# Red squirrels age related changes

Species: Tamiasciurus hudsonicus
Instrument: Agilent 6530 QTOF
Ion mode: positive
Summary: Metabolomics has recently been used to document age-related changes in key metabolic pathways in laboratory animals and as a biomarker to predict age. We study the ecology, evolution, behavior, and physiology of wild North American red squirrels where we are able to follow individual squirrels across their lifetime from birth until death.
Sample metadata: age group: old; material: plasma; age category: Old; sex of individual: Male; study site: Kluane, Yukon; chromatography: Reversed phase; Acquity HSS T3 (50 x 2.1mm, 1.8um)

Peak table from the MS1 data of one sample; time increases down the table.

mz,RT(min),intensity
812.036,24.53,3.1e3
827.561,24.54,4.4e3
768.587,24.54,1.1e4
730.576,24.54,4.8e3
815.563,24.54,4.5e3
746.571,24.55,1.9e4
766.543,24.55,1.0e4
788.591,24.58,4.8e3
790.572,24.62,8.2e3
812.549,24.62,6.3e3
744.562,24.62,3.7e3
803.557,24.63,1.0e4
337.168,24.63,3.5e3
411.769,24.64,1.9e4
430.381,24.64,1.3e4
858.599,24.64,7.7e3
143.959,24.64,7.7e3
504.346,24.64,5.9e3
748.531,24.64,5.1e3
429.373,24.64,4.4e3
617.278,24.64,3.7e3
420.757,24.64,3.5e3
842.561,24.64,3.2e3
125.986,24.64,1.6e4
753.587,24.64,1.2e4
184.986,24.64,6.8e3
84.960,24.64,6.7e3
168.983,24.64,5.2e3
141.960,24.64,3.4e3
145.955,24.64,3.4e3
819.568,24.64,3.3e3
186.981,24.64,3.2e3
99.969,24.64,3.1e3
423.767,24.65,3.9e3
815.548,24.65,3.6e3
381.351,24.65,3.2e3
794.567,24.66,9.5e3
591.262,24.68,4.0e3
718.574,24.68,3.0e3
788.576,24.69,7.2e3
